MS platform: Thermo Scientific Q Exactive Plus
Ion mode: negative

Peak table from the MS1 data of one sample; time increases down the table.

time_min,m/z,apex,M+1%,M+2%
0.85,158.0460,5.7e5,-,-
0.85,305.0882,5.6e5,-,-
0.85,159.0300,5.6e5,-,-
0.85,135.0186,5.6e5,-,-
0.85,222.9920,5.4e5,-,-
0.85,187.0727,5.3e5,-,-
0.85,204.0515,5.2e5,-,-
0.85,260.0889,5.1e5,-,-
0.85,249.0619,5.0e5,-,-
0.85,207.0148,5.0e5,-,-
0.85,733.2776,5.0e5,-,-
0.85,173.0932,5.0e5,-,-
0.85,173.0568,4.9e5,-,-
0.85,233.0668,4.7e5,-,-
0.85,203.0199,4.3e5,-,-
0.85,187.1090,4.3e5,-,-
0.85,349.1255,4.2e5,-,-
0.85,228.0993,4.2e5,-,-
0.85,215.0564,4.2e5,-,-
0.85,110.9757,4.2e5,-,-
0.85,399.1513,4.1e5,-,-
0.85,321.0833,4.1e5,-,-
0.85,245.0780,4.0e5,-,-
0.85,350.1099,3.9e5,-,-
0.85,273.0736,3.9e5,-,-
0.85,247.0461,3.8e5,-,-
0.85,231.0512,3.8e5,-,-
0.85,430.1225,3.8e5,-,-
0.85,231.0989,3.7e5,-,-
0.85,325.0781,3.7e5,-,-
0.85,279.0726,3.7e5,-,-
0.85,275.0777,3.6e5,-,-
0.85,332.1463,3.6e5,-,-
0.85,309.0830,3.6e5,-,-
0.85,125.0245,3.5e5,-,-
0.85,192.0337,3.5e5,-,-
0.85,154.0147,3.4e5,-,-
0.85,292.0677,3.4e5,-,-
0.85,85.0294,3.4e5,-,-
0.85,259.1301,3.4e5,-,-
0.85,281.0881,3.3e5,-,-
0.85,171.0779,3.3e5,-,-
0.85,112.0404,3.3e5,-,-
0.85,276.0728,3.2e5,-,-
0.85,248.0777,3.2e5,-,-
0.85,418.1467,3.1e5,-,-
0.85,201.0882,3.1e5,-,-
0.85,288.1205,3.0e5,-,-
0.85,126.0197,3.0e5,-,-
0.85,283.1037,2.9e5,-,-
0.85,287.0531,2.9e5,-,-
0.85,227.0676,2.9e5,-,-
0.85,217.1196,2.7e5,-,-
0.85,300.1204,2.7e5,-,-
0.85,503.1621,2.7e5,-,-
0.85,82.9542,2.6e5,-,-
0.85,215.0677,2.5e5,-,-
0.85,279.0388,2.5e5,-,-
0.85,263.0773,2.5e5,-,-
0.85,272.0782,2.3e5,-,-
0.85,287.0779,2.2e5,-,-
0.85,346.1621,2.2e5,-,-
0.85,116.0353,2.2e5,-,-
0.85,215.1040,2.1e5,-,-
0.85,263.1171,2.1e5,-,-
0.85,94.0298,1.5e5,-,-
0.86,159.0664,9.0e5,-,-
0.86,182.0461,8.4e5,-,-
0.86,237.0077,6.6e5,-,-
0.86,360.1414,4.5e5,-,-
0.86,181.0374,4.2e5,-,-
0.86,374.1571,3.0e5,-,-
0.86,226.0359,2.0e5,-,-
0.87,173.0093,9.1e5,-,-
0.87,324.0938,7.1e5,-,-
0.87,185.0457,3.8e5,-,-
0.87,338.0052,1.3e5,-,-
0.87,253.9996,1.1e5,-,-
0.89,87.0087,8.6e5,-,-
0.90,480.0858,5.9e5,-,-
0.90,286.0337,3.5e5,-,-
0.90,264.0282,2.9e5,-,-
0.90,165.0228,1.7e5,-,-
0.90,456.0411,1.3e5,-,-
0.90,344.0991,1.3e5,-,-
0.90,357.0762,1.3e5,-,-
0.90,418.0853,1.3e5,-,-
0.90,310.1146,1.3e5,-,-
0.90,195.0336,1.1e5,-,-
0.90,204.0340,1.0e5,-,-
0.90,217.0720,9.6e4,-,-
0.91,187.0251,8.3e5,-,-
0.91,200.0567,6.3e5,-,-
0.91,185.0093,5.0e5,-,-
0.91,179.0022,4.7e5,-,-
0.91,135.0313,4.7e5,-,-
0.91,211.0249,2.7e5,-,-
0.91,420.0640,2.6e5,-,-
0.91,214.0724,2.1e5,-,-
0.91,142.0510,2.1e5,-,-
